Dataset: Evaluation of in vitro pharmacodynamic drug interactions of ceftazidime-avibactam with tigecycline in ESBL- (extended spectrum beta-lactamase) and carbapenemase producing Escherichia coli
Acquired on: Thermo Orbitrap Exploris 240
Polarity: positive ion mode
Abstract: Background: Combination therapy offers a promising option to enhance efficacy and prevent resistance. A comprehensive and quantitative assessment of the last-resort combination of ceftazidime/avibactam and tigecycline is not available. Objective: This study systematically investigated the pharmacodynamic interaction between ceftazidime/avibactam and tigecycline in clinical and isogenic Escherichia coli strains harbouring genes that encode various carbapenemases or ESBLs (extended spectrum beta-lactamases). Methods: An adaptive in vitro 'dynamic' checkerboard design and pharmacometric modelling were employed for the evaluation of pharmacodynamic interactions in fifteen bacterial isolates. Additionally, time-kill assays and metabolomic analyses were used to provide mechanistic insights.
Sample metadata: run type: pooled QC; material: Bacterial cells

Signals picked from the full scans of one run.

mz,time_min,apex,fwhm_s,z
86.0963,15.15,4.4e6,7,-
72.0806,15.15,2.2e6,11,-
174.1348,15.16,3.8e6,6,1
363.1872,15.16,6.0e5,6,1
150.0582,15.18,2.2e6,14,-
120.0654,15.18,1.8e6,15,-
325.1603,15.18,1.1e6,6,1
391.1821,15.18,8.2e5,6,1
555.2881,15.22,7.2e5,10,2
290.1457,15.22,6.1e5,6,-
194.6494,15.24,1.5e6,9,2
732.3520,15.24,9.3e5,22,2
166.0861,15.26,3.7e6,5,-
132.1017,15.27,6.0e6,25,-
86.0963,15.27,4.4e6,13,-
118.0861,15.27,2.7e6,5,-
90.0548,15.27,2.5e6,9,-
146.1286,15.27,2.1e6,4,-
488.5708,15.27,8.8e5,23,1
70.0650,15.29,2.4e6,17,-
473.3443,15.30,1.5e6,9,1
118.0861,15.32,2.7e6,7,-
86.0963,15.38,4.2e6,10,-
72.0807,15.38,2.0e6,9,-
262.1508,15.38,1.1e6,6,1
494.2461,15.38,9.1e5,9,2
489.3392,15.38,7.2e5,8,1
259.1708,15.38,5.5e5,8,2
517.3341,15.39,2.2e6,7,1
499.7541,15.39,7.9e5,13,2
383.2400,15.43,1.9e6,8,1
436.7146,15.43,1.0e6,13,2
72.0806,15.44,2.0e6,9,-
120.0654,15.44,1.7e6,14,-
703.0182,15.44,7.7e5,23,-
433.2291,15.44,7.7e5,8,1
222.6556,15.44,7.3e5,10,2
234.1447,15.46,3.9e6,6,1
488.9054,15.46,6.2e5,22,-
555.2639,15.47,7.1e5,17,3
832.3917,15.47,5.4e5,14,1
703.3524,15.49,9.3e5,21,-
558.2752,15.52,5.6e5,9,2
90.0548,15.53,2.3e6,12,-
462.2563,15.53,2.0e6,11,2
84.0806,15.53,6.2e5,9,-
703.6868,15.53,5.4e5,28,-
273.0481,15.55,1.3e6,10,1
147.1126,15.56,3.0e6,4,-
215.6478,15.56,1.7e6,6,2
416.2978,15.58,1.1e6,9,1
381.2243,15.58,9.7e5,7,1
208.6525,15.58,7.6e5,10,2
547.2906,15.61,9.5e5,13,2
70.0650,15.64,2.3e6,17,-
90.0548,15.64,2.2e6,18,-
557.2853,15.64,5.4e5,11,2
194.6494,15.66,2.6e6,4,2
293.1354,15.66,6.8e5,7,1
527.2811,15.66,5.6e5,17,-
618.8068,15.67,8.2e5,11,2
250.1218,15.67,5.9e5,5,-
118.0861,15.69,2.6e6,6,-
582.2987,15.70,4.1e6,12,2
166.0861,15.70,3.8e6,14,-
704.8490,15.70,6.0e5,13,2
147.1126,15.72,2.9e6,4,-
84.0806,15.72,5.6e5,8,-
470.2354,15.73,5.6e5,9,3
186.1361,15.75,4.9e6,8,2
120.0654,15.76,1.7e6,17,-
72.0806,15.78,2.0e6,9,-
402.2820,15.79,2.5e6,6,1
201.6447,15.79,1.3e6,8,2
70.0650,15.81,2.2e6,4,-
458.7275,15.81,6.5e5,7,2
187.6416,15.86,9.6e5,4,-
86.0963,15.87,3.6e6,4,-
118.0861,15.89,2.6e6,8,-
90.0548,15.90,2.1e6,4,-
72.0806,15.90,1.9e6,12,-
86.0963,15.92,3.8e6,6,-
526.2977,15.93,4.7e6,8,1
70.0650,15.95,2.5e6,24,-
271.6613,15.95,6.3e5,9,2
90.0548,15.96,2.2e6,4,-
263.6527,15.96,9.2e5,9,2
179.1283,15.98,5.3e6,8,2
246.1810,15.98,1.6e6,10,1
375.2729,15.98,1.5e6,8,-
84.0806,15.98,6.0e5,33,-
396.2578,15.98,5.9e5,8,-
166.0861,15.99,3.7e6,15,-
150.0581,15.99,2.3e6,52,-
86.0963,16.01,4.0e6,6,-
118.0861,16.01,2.8e6,19,-
381.2241,16.01,2.5e6,7,1
191.1157,16.01,7.6e5,7,2
461.3077,16.01,6.5e5,8,1
225.1443,16.04,6.3e5,6,-
147.1127,16.06,2.4e6,20,-
201.6447,16.13,2.6e6,4,1
86.0963,16.15,4.0e6,6,-
402.2821,16.16,5.3e6,7,1
201.6447,16.18,4.6e6,5,2
234.0607,16.19,1.5e6,8,1
284.1715,16.19,1.5e6,10,1
166.0861,16.21,3.5e6,7,-
90.0548,16.21,2.1e6,8,-
192.0865,16.23,1.4e6,21,1
461.3079,16.27,8.5e5,8,1
369.1258,16.29,8.4e5,7,1
74.0599,16.29,6.1e5,16,-
674.8386,16.30,9.3e5,14,2
70.0650,16.33,2.3e6,8,-
309.1717,16.33,8.7e5,7,2
320.6922,16.35,5.5e5,13,1
388.2916,16.36,1.0e6,9,1
433.2290,16.36,8.4e5,7,1
90.0548,16.38,2.1e6,12,-
147.1126,16.39,2.0e6,4,-
229.1477,16.39,7.5e5,8,2
86.0963,16.41,3.8e6,15,-
72.0806,16.41,1.9e6,16,-
120.0654,16.41,1.6e6,20,-
156.5924,16.41,1.4e6,4,2
312.1775,16.43,4.3e6,7,1
156.5924,16.44,1.5e6,4,2
118.0861,16.46,2.6e6,27,-
173.1339,16.46,6.7e5,7,2
147.1126,16.47,2.2e6,6,-
447.2347,16.53,3.6e6,7,1
147.1126,16.55,2.0e6,4,-
438.2708,16.56,8.7e5,9,1
374.2759,16.58,4.4e6,9,1
86.0963,16.58,3.8e6,24,-
90.0548,16.58,2.1e6,8,-
120.0654,16.58,1.6e6,10,-
266.1610,16.61,1.2e6,7,1
74.0599,16.61,6.2e5,36,-
166.0861,16.63,3.6e6,24,-
70.0650,16.63,2.3e6,25,-
90.0548,16.63,2.2e6,6,-
72.0806,16.63,1.8e6,5,-
285.1687,16.63,9.3e5,7,1
413.2142,16.66,2.3e6,6,1
147.1127,16.66,2.0e6,11,-
207.1107,16.67,8.3e5,7,2
150.0584,16.73,1.6e6,7,-
120.0654,16.73,1.4e6,4,-
110.0086,16.75,3.9e6,12,1
265.0154,16.75,2.0e6,9,1
241.9995,16.75,1.5e6,9,1
128.0191,16.75,1.4e6,11,1
169.0456,16.75,1.4e6,11,1
223.9889,16.75,1.3e6,8,1
123.0402,16.75,1.2e6,6,1
120.0654,16.80,1.5e6,4,-
90.0548,16.87,2.1e6,7,-
120.0654,16.90,1.4e6,7,-
70.0650,16.92,2.2e6,9,-
72.0806,16.92,1.8e6,8,-
413.2252,16.97,1.9e6,6,1
207.1163,16.97,5.9e5,7,2
86.0963,16.98,3.6e6,15,-
90.0548,16.98,2.1e6,6,-
584.8119,16.98,5.3e5,24,2
683.8236,17.01,9.4e5,17,2
90.0548,17.03,2.1e6,5,-
147.1126,17.03,1.9e6,9,-
72.0806,17.03,1.8e6,4,-
156.0766,17.04,3.7e6,9,1
266.1609,17.04,1.6e6,8,1
306.1533,17.04,1.2e6,9,1
567.3353,17.04,8.6e5,6,1
322.1272,17.04,6.3e5,9,1
132.1017,17.06,6.1e6,20,-
70.0650,17.06,2.3e6,30,-
285.1686,17.06,2.0e6,8,1
508.2905,17.06,5.3e5,6,1
120.0653,17.07,1.5e6,17,-
84.0806,17.07,5.5e5,26,-
72.0806,17.09,1.8e6,8,-
166.0861,17.10,3.4e6,20,-
118.0861,17.10,2.6e6,16,-
90.0548,17.10,2.2e6,14,-
369.1991,17.12,5.3e5,8,1
491.7873,17.18,1.1e6,14,2
72.0806,17.26,1.9e6,6,-
132.1017,17.29,5.4e6,7,-
147.1126,17.29,1.6e6,7,-
86.0963,17.35,3.4e6,7,-
74.0599,17.35,5.5e5,7,-
120.0654,17.37,1.5e6,11,-
118.0861,17.38,2.5e6,11,-
72.0806,17.38,1.8e6,8,-
404.2501,17.40,1.3e6,9,1
166.0861,17.41,3.3e6,8,-
74.0599,17.43,5.3e5,5,-
86.0963,17.44,3.3e6,6,-
147.1126,17.46,1.5e6,8,-
376.2552,17.51,7.0e5,25,1
118.0861,17.52,2.6e6,7,-
438.2707,17.57,2.2e6,15,1
72.0806,17.57,1.8e6,13,-
147.1126,17.57,1.4e6,15,-
219.6390,17.57,9.1e5,17,2
132.1017,17.60,5.8e6,17,-
90.0548,17.60,2.2e6,21,-
70.0650,17.61,2.2e6,10,-
72.0806,17.63,1.7e6,4,-
130.0861,17.63,7.9e5,11,-
86.0963,17.66,3.6e6,11,-
118.0861,17.66,2.7e6,26,-
90.0548,17.66,2.4e6,5,-
120.0653,17.66,1.8e6,18,-
74.0599,17.66,6.2e5,19,-
72.0806,17.67,1.8e6,21,-
166.0860,17.74,3.6e6,39,-
86.0963,17.74,3.4e6,7,-
104.0704,17.74,1.0e6,10,-
132.1017,17.80,5.8e6,11,-
104.0704,17.80,9.9e5,9,-
70.0650,17.81,2.2e6,4,-
147.1126,17.81,1.3e6,4,-
74.0599,17.81,6.1e5,4,1
70.0650,17.85,2.2e6,5,-
130.0860,17.85,7.2e5,7,-
147.1126,17.91,1.3e6,7,-
72.0807,17.92,1.6e6,9,-
104.0705,17.95,1.1e6,5,-
130.0860,18.00,6.3e5,4,-
147.1126,18.05,1.2e6,7,-
70.0650,18.06,2.3e6,18,-
120.0653,18.06,1.8e6,27,-
104.0705,18.06,1.1e6,11,-
86.0963,18.08,3.1e6,10,-
130.0860,18.08,6.5e5,6,-
74.0599,18.08,5.9e5,10,-
76.0391,18.08,5.4e5,28,-
72.0806,18.09,1.6e6,4,-
118.0861,18.11,2.5e6,4,-
132.1018,18.12,5.1e6,6,-
90.0548,18.12,2.3e6,6,-
147.1126,18.15,1.1e6,7,-
132.0653,18.15,5.4e5,13,-
90.0548,18.17,2.5e6,6,-
118.0861,18.17,2.5e6,13,-
86.0963,18.18,2.9e6,7,-
76.0391,18.20,5.9e5,8,1
166.0860,18.22,3.6e6,44,-
132.1017,18.23,5.5e6,9,-
72.0806,18.23,1.6e6,17,-
117.0738,18.26,7.9e5,5,-
86.0963,18.28,2.9e6,7,-
74.0599,18.28,5.4e5,11,-
132.1017,18.31,5.3e6,6,-
90.0548,18.31,2.4e6,8,-
120.0654,18.34,1.7e6,5,-
104.0705,18.36,1.1e6,13,-
147.1126,18.36,9.3e5,8,-
90.0548,18.40,2.4e6,10,-
150.0581,18.40,2.0e6,6,-
86.0962,18.45,2.7e6,3,-
86.0963,18.48,2.6e6,5,-
120.0653,18.48,1.8e6,23,-
130.0860,18.51,5.4e5,4,-
132.1017,18.54,5.2e6,6,1
86.0963,18.56,2.8e6,9,-
104.0705,18.56,8.6e5,6,-
90.0548,18.57,2.3e6,4,-
147.1126,18.57,9.1e5,9,-
76.0391,18.57,6.2e5,11,-
130.0861,18.57,5.8e5,6,-
150.0581,18.60,2.0e6,8,-
90.0548,18.62,2.3e6,7,-
132.1017,18.65,5.0e6,9,-
72.0806,18.65,1.5e6,10,-
104.0705,18.65,9.5e5,35,-
74.0599,18.68,5.5e5,6,1
70.0650,18.71,2.2e6,37,-
90.0548,18.76,2.3e6,8,-
118.0861,18.82,2.2e6,6,-
120.0653,18.82,1.7e6,7,-
72.0806,18.83,1.5e6,7,-
86.0963,18.85,2.6e6,6,-
76.0391,18.93,6.4e5,10,-
132.1017,18.94,5.0e6,20,-
86.0963,18.94,2.6e6,19,-
72.0806,18.94,1.5e6,20,-
90.0548,18.96,2.3e6,17,-
118.0861,18.96,2.2e6,13,-
130.0860,18.96,5.5e5,19,-
147.1126,19.02,7.7e5,17,-
132.0652,19.03,5.6e5,4,-
76.0391,19.10,6.6e5,19,-
74.0599,19.10,5.3e5,16,-
166.0860,19.11,3.5e6,20,-
60.0443,19.11,6.7e5,8,-
166.0860,19.20,3.3e6,12,-
118.0861,19.20,2.1e6,7,-
104.0705,19.20,7.8e5,4,-
132.1017,19.22,4.9e6,29,-
70.0650,19.22,2.1e6,10,-
120.0653,19.22,1.6e6,12,-
72.0806,19.22,1.4e6,9,-
86.0963,19.24,2.5e6,18,-
132.0653,19.25,5.8e5,16,-
60.0443,19.28,6.0e5,4,-
104.0705,19.30,7.9e5,8,-
90.0548,19.33,2.1e6,9,-
60.0443,19.33,6.8e5,3,-
118.0861,19.41,2.1e6,24,-
60.0443,19.41,7.7e5,10,-
132.0653,19.41,5.8e5,9,-
120.0653,19.42,1.6e6,5,-
86.0963,19.44,2.4e6,13,-
76.0391,19.44,5.8e5,14,-
72.0806,19.45,1.3e6,11,-
132.0653,19.51,5.9e5,6,-
86.0963,19.54,2.5e6,8,-
90.0548,19.56,2.0e6,6,-
60.0443,19.56,7.8e5,5,-
147.1126,19.58,6.7e5,16,-
132.0653,19.59,6.0e5,9,-
118.0861,19.62,2.1e6,4,-
86.0963,19.64,2.3e6,7,-
60.0443,19.65,8.5e5,7,-
76.0391,19.68,6.0e5,10,-
86.0963,19.75,2.2e6,6,-
72.0806,19.75,1.3e6,7,-
76.0391,19.81,5.6e5,5,-
90.0548,19.87,2.0e6,3,-
118.0861,19.90,1.9e6,4,-
60.0443,19.95,8.7e5,11,-
